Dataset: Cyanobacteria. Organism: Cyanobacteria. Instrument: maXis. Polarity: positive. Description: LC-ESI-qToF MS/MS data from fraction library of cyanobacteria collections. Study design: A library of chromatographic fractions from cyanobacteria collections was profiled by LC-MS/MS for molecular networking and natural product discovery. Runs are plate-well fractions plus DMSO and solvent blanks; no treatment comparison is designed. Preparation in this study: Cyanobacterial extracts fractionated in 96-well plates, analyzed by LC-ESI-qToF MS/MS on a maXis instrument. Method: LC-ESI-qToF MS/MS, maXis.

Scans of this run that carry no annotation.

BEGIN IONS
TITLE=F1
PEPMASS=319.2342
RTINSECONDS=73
84.9572 7
102.0714 6
136.9743 7
145.0928 7
162.9719 81
178.9443 8
180.9850 26
181.9823 8
182.9818 6
199.0067 11
203.0620 8
204.9610 9
206.0939 7
238.9663 8
239.1232 8
239.9611 6
240.9866 100
241.9886 17
242.9798 5
243.2188 8
243.9829 14
244.0078 7
258.9947 7
285.9148 10
300.0523 8
317.1323 6
317.1696 16
317.2004 14
317.2761 10
END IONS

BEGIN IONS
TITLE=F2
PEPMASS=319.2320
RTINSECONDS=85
83.0564 6
135.1217 8
142.9884 9
162.9725 100
163.9792 14
164.9757 6
179.9496 6
180.9814 34
181.1852 8
181.9863 18
184.2199 6
198.9926 16
199.9035 9
200.9659 7
223.1336 9
238.9910 7
239.9551 6
240.9871 48
241.8952 6
241.9940 14
242.9768 8
243.0047 8
258.9926 12
260.0128 10
260.9948 5
275.2071 8
298.8848 7
317.1619 4
317.2008 13
END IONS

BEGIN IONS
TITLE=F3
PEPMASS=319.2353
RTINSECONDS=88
109.0643 11
113.1320 7
119.0808 8
125.9382 11
126.0320 10
137.9845 10
162.9441 9
162.9719 100
164.9644 15
180.9818 50
181.9851 8
182.9788 8
198.9814 8
240.7599 8
240.9827 73
241.9984 15
242.9800 34
244.9684 7
258.9913 16
260.1277 8
260.9920 8
277.0056 8
278.1363 10
278.2426 9
289.8756 8
294.9571 8
316.1703 7
317.1695 6
317.1978 15
END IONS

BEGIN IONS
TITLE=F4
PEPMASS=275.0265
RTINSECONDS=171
92.0582 27
101.0784 20
107.0822 20
135.0800 18
156.0074 17
157.0508 18
159.0852 18
163.0688 17
164.1100 17
169.0550 18
174.1102 20
180.0562 22
181.0805 24
186.0775 18
194.0900 18
194.9940 20
195.0886 26
196.1028 20
199.1021 19
210.1943 19
211.0840 17
213.9457 19
217.1241 18
219.0611 19
219.0847 19
219.1112 18
233.0222 20
253.0662 20
259.9925 73
261.0181 18
261.9906 100
271.0523 21
271.9247 18
272.7392 18
273.1289 29
273.1601 24
END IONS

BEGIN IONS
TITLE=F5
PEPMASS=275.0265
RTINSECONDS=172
105.0692 10
129.0216 10
131.0325 8
141.0551 9
148.0422 10
149.0902 11
150.9503 9
152.9893 10
154.0645 15
157.1058 9
158.9899 8
168.0639 10
169.0939 13
173.0587 8
181.0758 29
183.0788 11
193.0240 8
195.0903 41
195.9355 8
196.0928 19
199.1078 9
201.0165 10
201.1097 11
211.9960 8
219.9695 8
220.7584 11
229.0110 8
230.0725 10
239.0802 11
245.1159 9
257.1514 8
259.9913 100
260.9955 24
261.9897 83
262.9934 33
273.1674 9
END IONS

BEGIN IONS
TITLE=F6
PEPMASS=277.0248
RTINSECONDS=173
195.0891 10
259.9928 14
261.9907 18
275.0169 100
END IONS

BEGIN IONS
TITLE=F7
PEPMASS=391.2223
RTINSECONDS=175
93.0692 21
145.0951 20
147.0803 24
149.0269 20
149.1776 27
155.0814 35
157.0582 20
160.0834 24
162.0613 21
173.0952 20
181.0899 27
203.1015 23
213.1072 22
222.1088 21
223.1155 20
247.1141 24
263.1382 21
265.1600 24
281.1922 21
289.1749 37
293.1519 23
297.0977 22
301.1411 22
305.0998 22
315.0497 21
330.0478 23
331.1082 21
355.1880 32
356.1954 33
357.1936 34
359.1832 60
360.1831 42
360.2549 26
373.1972 39
375.1752 33
389.1954 100
END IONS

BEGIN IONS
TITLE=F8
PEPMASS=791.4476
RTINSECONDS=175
285.1455 4
287.1611 5
303.1516 5
355.1921 5
359.1783 4
373.1600 6
373.1942 6
374.2008 5
375.1743 24
376.1792 8
389.1890 4
391.2057 19
393.2190 5
405.1858 21
406.1869 8
407.2025 100
408.2048 28
409.2162 15
411.2292 6
421.1807 12
423.1960 7
426.1831 6
439.1912 5
789.4232 5
END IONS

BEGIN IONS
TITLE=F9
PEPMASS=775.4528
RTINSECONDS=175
215.0262 5
259.1319 6
269.1027 5
275.1188 5
301.1379 5
303.1525 8
304.1530 9
315.1628 9
329.1361 7
355.1849 7
357.1625 6
357.2090 7
359.1848 25
360.1908 14
361.1927 6
371.1746 6
373.1974 18
375.1701 21
377.1897 8
387.1613 7
389.1937 30
390.1930 10
390.2594 6
391.2068 79
392.2103 17
393.1830 5
393.2281 14
395.2360 13
405.1861 39
406.1906 5
407.2037 100
408.2083 23
409.2153 23
410.2486 6
421.1875 9
773.4047 7
END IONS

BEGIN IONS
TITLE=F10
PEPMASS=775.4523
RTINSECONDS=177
259.1309 7
347.1831 6
359.1791 5
373.1960 7
375.1756 8
376.1781 5
389.1914 9
390.1923 7
391.2085 70
392.2104 14
393.2236 11
405.1876 16
406.1920 4
407.2028 100
408.2036 23
409.2163 18
END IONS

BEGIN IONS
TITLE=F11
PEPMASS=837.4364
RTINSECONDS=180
242.2481 5
301.1403 4
333.1252 6
355.1905 5
373.1971 17
374.1970 6
375.1084 4
375.1708 4
376.2134 6
381.1391 5
391.1705 5
399.1786 5
407.2056 7
408.2727 4
419.1796 5
423.2009 8
428.1715 5
435.2722 4
437.2067 5
439.1838 5
442.2346 4
447.1620 5
449.1584 5
449.2138 7
450.1878 6
451.1751 14
451.2134 10
453.1910 100
454.1916 27
455.1882 12
457.1950 4
463.1875 6
468.2091 5
469.1867 31
470.1828 8
471.1986 7
END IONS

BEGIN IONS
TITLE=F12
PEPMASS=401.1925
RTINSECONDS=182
77.9265 6
105.0679 8
117.0674 6
145.0989 6
159.1178 5
161.0518 7
179.0649 7
193.0487 5
193.0807 10
198.1286 6
208.0757 5
243.0806 15
244.0853 8
244.1133 7
261.1048 8
267.1132 6
269.0961 100
270.1005 18
271.1073 11
275.1340 8
279.8887 6
282.1412 10
297.1295 17
325.1220 7
327.1074 9
342.1766 10
351.1370 8
351.1733 9
353.1614 6
366.2295 8
367.1681 16
368.1733 10
369.1511 56
370.1538 9
381.1885 7
385.1698 6
END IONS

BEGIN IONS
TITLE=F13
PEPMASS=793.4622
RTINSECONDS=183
303.1560 8
305.1689 4
347.1825 4
357.2038 4
359.1774 5
373.1976 10
375.1755 9
377.1906 25
378.1954 5
391.2084 7
392.2163 5
401.1722 4
405.1850 5
407.2021 100
408.2081 29
409.2179 97
410.2214 21
421.1800 11
423.1931 4
425.2142 6
END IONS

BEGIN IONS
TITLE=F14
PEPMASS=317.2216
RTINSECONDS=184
105.0669 42
109.0987 24
128.0596 29
135.1147 24
142.0757 32
143.0837 23
145.0976 23
156.0923 31
157.0992 72
159.1138 30
161.0928 24
161.1327 25
165.0639 22
171.1137 24
173.1338 38
181.1016 29
183.1173 49
184.1204 26
185.1318 42
187.0939 24
195.1148 24
201.1257 46
203.1401 23
211.1100 32
215.1110 24
215.1429 34
225.1273 32
237.1135 32
243.1385 35
245.1487 33
245.1899 35
257.1169 28
299.1994 64
300.2026 31
301.1017 34
315.1968 100
END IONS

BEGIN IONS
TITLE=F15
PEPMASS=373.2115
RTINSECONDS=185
105.0733 42
119.0822 81
136.1276 42
165.0932 52
167.0695 51
169.1018 45
185.1023 37
185.1340 50
193.1346 36
199.1096 60
201.1213 56
203.1414 36
219.1327 46
235.1479 36
245.1299 44
259.1332 47
269.1225 45
293.1454 45
297.1165 47
297.1470 36
298.1954 38
301.1385 44
321.1509 45
329.1628 40
331.1953 45
335.1699 36
339.1526 42
340.2274 47
341.1686 41
343.1916 86
345.1955 41
355.1851 76
358.2132 52
370.1965 38
371.1496 63
371.1849 100
END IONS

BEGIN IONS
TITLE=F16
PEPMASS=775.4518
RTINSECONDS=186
165.0548 5
201.1209 7
233.1148 5
325.0716 5
331.1816 10
355.1826 5
357.1598 5
357.2017 6
359.1779 15
361.1945 10
371.1740 5
373.1964 15
374.2006 9
375.1723 6
375.2089 14
377.2195 8
387.1746 5
389.1928 35
390.1941 11
391.1559 5
391.2087 83
392.2118 20
393.2234 45
394.2285 6
395.2403 8
401.1730 10
404.1777 5
405.1856 20
405.2214 5
406.1936 5
407.2026 100
408.2052 16
409.2169 38
410.2169 14
421.1891 5
425.2087 6
END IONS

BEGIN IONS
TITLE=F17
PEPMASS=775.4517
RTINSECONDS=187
273.1455 6
277.1412 6
301.1416 6
301.1750 6
305.1639 6
329.1681 11
355.1875 10
356.1948 6
357.1645 6
357.1959 7
359.1829 13
361.1943 17
371.1722 6
373.1949 37
374.2002 7
375.1755 13
375.2096 23
377.2249 8
389.1915 64
390.1954 7
391.2069 100
392.2115 27
393.2215 51
394.2268 19
403.1677 7
405.1850 11
406.1906 6
407.2036 92
408.2028 31
409.2163 23
410.2160 6
421.1834 8
423.1915 10
424.1964 7
425.2138 17
426.2161 7
END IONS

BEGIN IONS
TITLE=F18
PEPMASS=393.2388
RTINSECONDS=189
135.0406 6
147.0777 6
173.0947 6
177.1261 6
192.1134 6
213.0790 6
221.1161 7
233.1095 6
243.1334 6
249.1097 6
257.1485 5
261.1442 6
277.1375 14
288.1624 7
289.1752 8
317.1691 7
329.1690 6
331.1904 6
333.2025 12
341.1703 6
343.1845 48
344.1913 8
345.1993 7
346.2026 6
354.9215 6
356.1827 7
359.1779 24
359.2176 10
360.2195 9
361.1959 68
362.2017 16
373.1922 22
374.2021 9
376.2168 18
391.1699 10
391.2064 100
END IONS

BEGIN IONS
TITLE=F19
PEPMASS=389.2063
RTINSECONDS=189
105.0686 40
107.0833 37
111.0816 23
127.0733 25
135.1146 33
143.0834 24
147.0411 24
149.0633 24
163.0792 28
171.0353 23
174.1232 27
181.1072 23
205.1298 36
215.1023 46
233.1574 24
271.1722 24
273.1403 26
285.2193 30
289.1721 24
299.1578 30
315.1497 34
317.1311 46
321.0805 23
331.1895 24
337.2352 28
343.1898 56
353.1428 30
355.1850 33
357.1678 37
359.1792 61
361.1978 88
371.1832 36
372.1837 55
373.1992 100
374.2045 24
387.1762 25
END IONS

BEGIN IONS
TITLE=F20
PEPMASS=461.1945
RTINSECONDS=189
91.9703 32
95.0497 29
121.0635 27
137.0978 29
152.1064 35
157.0981 28
160.1161 30
171.0743 30
175.1174 33
177.0216 33
183.1136 28
184.0251 27
185.0932 28
194.1204 30
198.0978 27
200.0468 29
205.0447 46
213.1333 28
219.0581 86
237.0898 28
241.1648 27
260.0959 41
262.1127 100
263.0962 36
263.1414 36
279.0859 31
279.1092 28
370.1518 28
393.2292 46
413.1976 30
432.1630 28
441.2260 33
443.2585 40
444.1691 32
458.1164 28
459.1733 35
END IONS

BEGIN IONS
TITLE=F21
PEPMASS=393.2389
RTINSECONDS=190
177.1231 11
185.1316 16
189.0841 12
194.0870 18
203.0975 11
231.0950 12
233.1159 23
249.1072 15
249.1392 13
261.1397 20
277.1429 14
285.1374 11
289.1698 14
295.1434 14
299.2042 11
304.1645 11
305.1683 18
306.1832 10
315.1575 23
319.1520 11
327.1907 16
329.1682 12
331.1818 15
343.1837 26
344.1853 35
345.1936 11
354.9203 10
355.1726 14
359.1846 19
359.2190 27
360.2210 10
361.1960 91
362.2027 22
363.2049 11
376.2242 15
391.2057 100
END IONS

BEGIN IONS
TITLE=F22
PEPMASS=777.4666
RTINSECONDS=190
271.1291 4
343.1850 7
355.1854 7
357.1976 5
361.1938 9
362.1973 5
373.1946 24
376.2174 4
377.2218 4
389.1899 19
390.1915 9
391.2054 42
392.2088 14
393.2230 43
394.2257 15
405.1843 6
407.2016 100
408.2046 23
409.2124 12
425.2066 5
END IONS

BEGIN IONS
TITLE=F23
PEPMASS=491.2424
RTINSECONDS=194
99.8636 33
135.1171 34
161.0597 33
161.0987 42
188.0912 34
196.9373 42
210.0214 33
213.1424 60
218.1609 39
219.0990 39
219.1704 34
221.0840 38
233.1258 37
235.0933 92
236.0972 39
261.0924 34
262.1210 49
262.1838 43
266.1044 39
267.1606 37
268.1375 34
281.1426 45
283.1988 34
302.1489 36
336.1620 34
350.1741 40
355.1923 33
361.2006 55
389.1932 33
412.1728 41
470.2827 49
475.2727 38
488.3015 100
489.2078 48
489.2682 37
489.3010 55
END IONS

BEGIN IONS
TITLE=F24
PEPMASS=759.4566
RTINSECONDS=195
229.0814 10
275.1600 7
277.1405 5
289.1343 5
301.1330 5
329.1708 14
343.1837 9
344.1930 5
345.2042 5
347.1792 6
355.1841 8
359.1790 6
359.2160 18
360.2154 7
361.1982 18
361.2310 8
373.1970 36
374.1985 11
375.2185 28
376.2189 14
377.2265 6
389.1929 100
390.1933 42
391.2057 40
392.2063 8
393.2244 66
394.2259 26
395.2085 6
395.2403 5
405.1844 16
406.1873 6
407.2016 56
408.2046 28
409.2122 15
415.1745 7
420.2479 6
END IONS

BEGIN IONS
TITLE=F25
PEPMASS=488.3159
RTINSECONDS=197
111.0773 48
121.0590 52
130.0431 76
133.0679 52
139.0705 46
147.1135 51
153.0531 52
159.0098 57
159.0830 46
175.1147 46
183.0786 48
186.0991 54
188.0728 46
191.1066 62
209.1565 51
211.1273 49
218.1251 48
219.1316 46
235.1223 54
252.0064 49
255.1155 46
258.1510 59
285.0972 47
287.1205 63
294.0555 48
333.1725 47
371.6926 54
375.2183 82
413.2622 59
450.2223 60
468.2270 65
469.2413 51
471.2579 62
482.4802 48
485.2567 47
486.2468 100
END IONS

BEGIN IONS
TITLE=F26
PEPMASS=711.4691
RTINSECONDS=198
359.2176 100
360.2206 22
361.2267 6
373.1967 8
375.2108 13
377.2262 6
END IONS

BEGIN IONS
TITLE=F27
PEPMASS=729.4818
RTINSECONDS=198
343.1837 5
345.1998 6
359.2176 100
360.2205 23
361.1982 10
375.2124 39
376.2144 10
377.2272 14
378.2298 7
390.1956 4
391.2051 6
393.2218 39
394.2275 4
END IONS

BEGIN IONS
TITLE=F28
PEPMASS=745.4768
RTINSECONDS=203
215.1043 5
233.1108 5
257.1534 6
259.1307 5
261.1387 5
273.1442 5
288.1636 7
289.1750 14
290.1759 6
301.1740 4
315.1907 5
317.2055 6
329.1714 6
343.1853 11
345.1988 5
347.1823 5
357.2016 8
359.2163 31
360.1858 4
360.2241 20
361.1972 10
373.1945 13
375.2129 75
376.2161 25
377.2290 74
378.2317 19
379.2320 5
389.1915 33
390.1957 14
391.2086 25
392.2087 13
393.2242 100
394.2253 37
395.2302 18
407.2049 13
409.2062 8
END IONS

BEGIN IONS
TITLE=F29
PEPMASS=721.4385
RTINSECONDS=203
329.1718 7
351.1740 8
357.2007 6
358.2126 9
359.2181 22
367.1353 21
368.1422 4
369.1855 51
370.1897 5
371.1874 8
373.1984 23
374.2055 7
375.2143 100
376.2183 25
377.2281 34
378.2301 7
389.1933 25
END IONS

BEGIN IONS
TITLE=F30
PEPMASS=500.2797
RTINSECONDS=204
94.0145 10
142.9692 12
150.0517 10
168.0860 10
184.1225 10
189.1089 13
191.0409 10
202.1199 10
213.1364 12
219.1408 11
221.1193 9
224.1425 13
228.1323 9
233.1621 18
257.1427 10
258.1439 100
259.1514 34
260.1579 10
262.1578 10
264.1241 10
276.1719 10
296.2101 10
301.1966 30
303.1598 18
320.1934 11
336.1727 19
356.2188 20
361.1948 12
362.1845 11
377.1620 10
419.2402 10
421.1929 15
464.2352 18
481.1920 11
482.2397 15
498.2455 18
END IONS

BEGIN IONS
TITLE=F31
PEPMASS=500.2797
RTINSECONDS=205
135.0521 9
145.0998 8
148.0613 9
166.1172 9
170.1071 9
175.0963 9
179.1251 11
185.0931 8
189.1085 20
195.1394 11
207.1435 9
221.1356 9
224.1273 9
229.1190 9
236.1987 10
242.1610 8
246.0825 9
256.1625 11
257.1254 16
258.1442 100
258.9030 9
259.1445 21
260.1569 13
261.1460 12
277.0487 8
303.1229 13
356.2170 46
357.2203 14
363.7007 8
368.2106 12
419.2355 17
420.2549 13
439.2626 8
464.2380 12
465.2839 15
482.2468 33
END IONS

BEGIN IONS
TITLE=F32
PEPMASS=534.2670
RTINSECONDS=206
175.1437 10
229.1207 16
230.1325 12
236.1027 14
237.1080 19
243.0992 10
250.1185 9
253.0754 10
258.1418 10
259.1234 10
261.1441 32
265.1395 10
284.1267 10
292.1287 100
293.1303 20
294.1355 12
297.1730 11
301.1319 12
303.1223 10
304.1210 14
305.1418 10
306.1393 16
307.1368 10
315.1483 25
319.1467 12
332.2207 10
356.7010 10
357.2361 13
370.7108 10
374.1833 11
393.1920 12
398.2044 9
489.1923 10
516.1522 10
516.2299 20
532.2885 14
END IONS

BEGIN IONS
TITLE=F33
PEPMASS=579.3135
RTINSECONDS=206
287.1221 6
301.1391 100
302.1423 26
305.1340 21
315.1536 6
319.1493 19
END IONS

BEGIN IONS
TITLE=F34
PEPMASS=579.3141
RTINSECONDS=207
301.1400 100
302.1418 23
305.1349 12
319.1499 19
320.1514 5
END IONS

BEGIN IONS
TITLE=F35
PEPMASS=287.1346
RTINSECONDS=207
105.0679 42
106.0691 42
119.0835 39
127.1137 42
131.0871 38
133.0993 100
135.0382 47
145.1038 61
146.1042 47
155.0853 42
157.0988 52
159.1182 50
160.0858 43
161.1283 70
163.1500 43
168.0910 43
171.1159 93
184.1196 63
185.1294 66
187.1069 66
198.0446 39
199.1345 39
205.0634 51
227.1801 59
229.1544 56
242.1178 59
247.1078 45
257.2245 40
267.2055 100
268.2064 61
269.2271 61
270.1844 39
278.1299 42
285.1065 58
285.1826 64
285.2191 95
END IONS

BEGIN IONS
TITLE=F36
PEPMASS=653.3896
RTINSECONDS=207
301.1742 5
315.1924 11
343.1840 6
357.2027 4
375.2125 100
376.2152 21
377.2243 7
END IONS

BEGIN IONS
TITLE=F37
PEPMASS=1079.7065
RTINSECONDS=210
375.2135 100
376.2162 23
377.2197 5
727.4387 19
728.4411 8
END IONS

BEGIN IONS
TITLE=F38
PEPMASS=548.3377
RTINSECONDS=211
107.0830 9
143.1050 12
157.0983 8
159.0778 8
169.0733 12
171.1144 10
185.1315 15
227.1114 7
227.1393 7
229.1527 15
230.1611 7
245.1503 15
246.1506 8
263.1598 17
292.1565 8
293.1352 7
302.2160 8
309.1569 7
310.1845 7
311.1374 7
315.1191 7
315.1985 8
335.2213 9
346.1934 10
347.1498 8
347.2080 8
355.1548 7
355.2111 14
355.6993 10
372.2049 100
372.7054 58
373.2086 39
373.7098 11
374.2092 9
391.1795 7
411.2036 7
END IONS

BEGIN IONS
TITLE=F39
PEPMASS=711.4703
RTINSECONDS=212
143.1049 6
180.1017 4
185.1337 13
186.1339 5
187.1416 5
188.1456 4
212.1479 10
230.1615 5
247.1710 5
257.1458 5
259.1653 5
260.1622 4
265.1571 5
301.2150 12
303.2178 5
303.2409 6
315.1914 12
316.1953 6
317.2124 7
331.1810 4
336.2265 6
341.2013 4
343.1858 7
357.2025 16
358.2098 10
359.2174 60
360.1800 6
360.2220 18
361.2332 8
363.1826 5
372.7032 5
375.2129 100
376.2165 31
377.2195 10
540.3251 4
548.3149 7
END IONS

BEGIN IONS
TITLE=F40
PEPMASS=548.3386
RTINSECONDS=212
143.0847 15
145.0977 11
155.0805 8
159.1159 9
174.0526 10
181.0513 9
185.1324 20
186.1371 9
199.1093 9
199.1486 10
227.1385 8
229.1583 17
230.1614 8
233.0408 10
239.0727 9
249.0766 12
249.1158 9
250.1190 11
263.1634 13
265.1299 10
295.1588 11
299.1980 8
301.2115 16
302.2169 8
310.1711 11
315.1244 9
319.1706 9
327.1894 8
335.2208 9
346.1902 10
355.7005 9
364.1979 8
372.2043 100
372.7073 49
373.2089 14
391.1727 8
END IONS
